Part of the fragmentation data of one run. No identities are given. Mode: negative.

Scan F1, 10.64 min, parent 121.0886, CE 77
#m/z  INTENSITY
46.4944  166
68.7215  128
101.6756  156
121.0887  999

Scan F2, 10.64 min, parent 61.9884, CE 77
#m/z  INTENSITY
45.9935  66
61.9884  999

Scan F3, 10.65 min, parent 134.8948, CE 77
#m/z  INTENSITY
49.6936  36
59.3812  33
73.7226  41
81.2207  34
99.9259  164
134.8948  999

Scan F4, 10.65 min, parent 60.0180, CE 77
#m/z  INTENSITY
59.0139  6
60.0173  999

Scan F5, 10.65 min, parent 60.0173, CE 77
#m/z  INTENSITY
60.0173  999

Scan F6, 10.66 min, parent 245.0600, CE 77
#m/z  INTENSITY
61.9886  639
98.0626  356
129.1039  509
160.0829  999
210.1851  226

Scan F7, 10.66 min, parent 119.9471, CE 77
#m/z  INTENSITY
55.0506  72
61.9884  999
74.8839  74

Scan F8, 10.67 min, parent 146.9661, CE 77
#m/z  INTENSITY
61.9884  999

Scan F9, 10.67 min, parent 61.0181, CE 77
#m/z  INTENSITY
61.0181  999

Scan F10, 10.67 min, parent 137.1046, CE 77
#m/z  INTENSITY
99.9259  134
137.1046  999

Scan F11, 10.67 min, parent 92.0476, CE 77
#m/z  INTENSITY
40.7635  183
45.0970  184
65.0149  503
92.0474  999

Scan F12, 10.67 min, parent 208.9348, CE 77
#m/z  INTENSITY
57.8932  913
58.6833  894
60.0420  766
62.6080  833
63.1676  861
180.3181  999
199.0197  896

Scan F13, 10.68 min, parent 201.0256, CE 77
#m/z  INTENSITY
59.0139  999
157.0370  67
201.0262  63

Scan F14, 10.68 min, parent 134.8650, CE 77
#m/z  INTENSITY
40.7189  48
79.5300  45
99.9264  204
134.8655  999

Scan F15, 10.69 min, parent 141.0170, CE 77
#m/z  INTENSITY
59.0139  999

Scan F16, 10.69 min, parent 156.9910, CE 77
#m/z  INTENSITY
46.3647  55
53.8645  50
56.6517  44
59.0139  999
67.3345  50
98.8675  56
113.8037  71

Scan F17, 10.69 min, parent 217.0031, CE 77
#m/z  INTENSITY
59.0139  999
67.0279  43
174.9924  251
204.0826  42
217.0032  54

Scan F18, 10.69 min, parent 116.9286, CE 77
#m/z  INTENSITY
73.0295  52
88.9335  29
99.9260  290
116.9287  999

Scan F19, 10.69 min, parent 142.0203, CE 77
#m/z  INTENSITY
59.0139  999
59.4691  83
60.0172  841
60.5682  77
83.1495  92
128.9358  92

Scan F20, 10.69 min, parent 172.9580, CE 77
#m/z  INTENSITY
49.5258  60
65.1543  60
76.9700  344
111.0821  72
154.9475  999

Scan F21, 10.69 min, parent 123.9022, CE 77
#m/z  INTENSITY
49.0920  77
54.7562  82
73.8129  82
85.3931  100
123.9023  999

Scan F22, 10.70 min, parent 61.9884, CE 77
#m/z  INTENSITY
45.9935  70
61.9884  999

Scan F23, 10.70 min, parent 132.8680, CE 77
#m/z  INTENSITY
98.9944  45
115.0045  61
132.8681  999

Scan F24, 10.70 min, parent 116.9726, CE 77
#m/z  INTENSITY
45.9201  72
73.0294  158
99.9258  999

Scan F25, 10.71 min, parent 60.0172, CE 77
#m/z  INTENSITY
60.0173  999

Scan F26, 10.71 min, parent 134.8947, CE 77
#m/z  INTENSITY
65.9989  31
70.0167  29
83.9855  33
84.9598  32
99.9257  121
134.8948  999

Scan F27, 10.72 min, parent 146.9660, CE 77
#m/z  INTENSITY
61.9885  999

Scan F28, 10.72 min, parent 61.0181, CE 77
#m/z  INTENSITY
61.0181  999

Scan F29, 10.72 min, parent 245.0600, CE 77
#m/z  INTENSITY
55.6570  208
61.9885  392
95.2244  212
109.4287  251
160.0822  999
226.2134  242

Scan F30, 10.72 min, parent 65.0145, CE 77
#m/z  INTENSITY
44.2582  51
65.0146  999

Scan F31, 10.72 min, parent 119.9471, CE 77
#m/z  INTENSITY
42.7249  80
48.6718  70
61.9885  999

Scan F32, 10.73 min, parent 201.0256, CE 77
#m/z  INTENSITY
59.0139  999
157.0356  75
201.0263  51

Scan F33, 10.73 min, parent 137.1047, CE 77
#m/z  INTENSITY
49.0456  104
94.9805  98
99.9262  125
137.1049  999

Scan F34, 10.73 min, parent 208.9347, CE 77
#m/z  INTENSITY
47.0279  845
53.0148  837
54.9835  776
57.9828  829
67.8816  851
71.9410  795
72.8788  779
105.9164  822
117.8735  728
122.0761  984
135.0126  766
140.0259  949
142.1372  901
164.0063  836
165.9900  999
168.8605  916
174.8382  899
176.0510  890
198.1921  835
202.8033  773

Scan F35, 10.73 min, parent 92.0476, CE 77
#m/z  INTENSITY
51.0409  163
65.0146  261
92.0476  999

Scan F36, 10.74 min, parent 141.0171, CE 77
#m/z  INTENSITY
59.0139  999

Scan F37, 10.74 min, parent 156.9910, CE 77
#m/z  INTENSITY
46.7293  45
55.8315  46
59.0139  999
74.3263  42
94.2463  47

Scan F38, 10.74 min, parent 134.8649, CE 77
#m/z  INTENSITY
99.9260  190
110.9141  50
134.8658  999

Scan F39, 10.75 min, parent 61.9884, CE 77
#m/z  INTENSITY
45.9935  67
61.9885  999

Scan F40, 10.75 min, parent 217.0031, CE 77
#m/z  INTENSITY
59.0139  999
61.9996  40
174.9925  261
217.0039  41

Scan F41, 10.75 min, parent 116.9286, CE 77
#m/z  INTENSITY
59.0137  26
67.9598  28
99.9259  338
106.9198  28
116.9287  999

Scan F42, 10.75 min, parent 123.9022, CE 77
#m/z  INTENSITY
40.3711  94
53.7773  92
96.1616  96
100.7545  103
123.9024  999

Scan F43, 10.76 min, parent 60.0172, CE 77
#m/z  INTENSITY
60.0173  999

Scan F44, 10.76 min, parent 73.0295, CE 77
#m/z  INTENSITY
55.8265  58
73.0296  999

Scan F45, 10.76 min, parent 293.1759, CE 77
#m/z  INTENSITY
56.0368  106
147.8730  111
220.1479  565
221.1544  999
236.1053  752

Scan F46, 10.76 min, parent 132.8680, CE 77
#m/z  INTENSITY
60.8872  54
132.8681  999

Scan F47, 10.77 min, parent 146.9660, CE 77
#m/z  INTENSITY
61.9884  999

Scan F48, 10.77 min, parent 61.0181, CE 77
#m/z  INTENSITY
61.0181  999

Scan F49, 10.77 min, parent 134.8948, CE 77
#m/z  INTENSITY
44.9671  31
44.9696  27
99.9257  157
134.8949  999

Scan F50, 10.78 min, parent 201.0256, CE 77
#m/z  INTENSITY
59.0139  999
157.0358  60

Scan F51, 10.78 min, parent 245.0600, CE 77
#m/z  INTENSITY
61.9885  923
160.0827  999
166.4631  294
175.7053  262

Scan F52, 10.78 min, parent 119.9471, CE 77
#m/z  INTENSITY
53.0010  79
61.9885  999

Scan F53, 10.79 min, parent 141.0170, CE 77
#m/z  INTENSITY
59.0139  999

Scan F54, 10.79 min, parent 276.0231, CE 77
#m/z  INTENSITY
168.9938  999
171.0096  613
185.0247  460
229.0150  457

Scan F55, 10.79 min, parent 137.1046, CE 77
#m/z  INTENSITY
40.0276  85
94.9808  131
99.9262  99
137.1049  999

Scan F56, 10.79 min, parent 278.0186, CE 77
#m/z  INTENSITY
114.9535  622
170.9894  999
173.0043  978
192.8168  555
207.9305  487

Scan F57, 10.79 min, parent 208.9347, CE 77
#m/z  INTENSITY
59.2782  845
86.4512  804
98.7510  792
105.2638  999
154.1814  844

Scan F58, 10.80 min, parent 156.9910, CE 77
#m/z  INTENSITY
45.2807  40
59.0139  999

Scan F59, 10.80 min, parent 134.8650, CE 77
#m/z  INTENSITY
40.7150  52
57.2904  54
99.9259  270
134.8657  999

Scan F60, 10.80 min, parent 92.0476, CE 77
#m/z  INTENSITY
42.1258  232
46.8809  164
58.2044  161
62.7002  192
65.0149  221
75.3777  181
92.0478  999

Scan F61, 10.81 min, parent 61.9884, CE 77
#m/z  INTENSITY
45.9935  67
61.9884  999

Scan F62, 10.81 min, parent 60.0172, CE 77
#m/z  INTENSITY
60.0173  999

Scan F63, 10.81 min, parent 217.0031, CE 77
#m/z  INTENSITY
59.0139  999
139.0616  43
174.9927  292
178.9944  40
217.0037  78

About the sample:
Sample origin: Escherichia coli
Mass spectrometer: Thermo Orbitrap Exploris 240
Preparation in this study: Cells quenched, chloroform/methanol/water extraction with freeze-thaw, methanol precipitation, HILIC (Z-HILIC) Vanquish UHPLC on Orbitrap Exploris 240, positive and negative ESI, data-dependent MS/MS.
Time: 2 h
Strain: clinical isolate
Material: bacterial cell pellet
Treatment: untreated growth control
Sample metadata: timepoint: 2h
Study: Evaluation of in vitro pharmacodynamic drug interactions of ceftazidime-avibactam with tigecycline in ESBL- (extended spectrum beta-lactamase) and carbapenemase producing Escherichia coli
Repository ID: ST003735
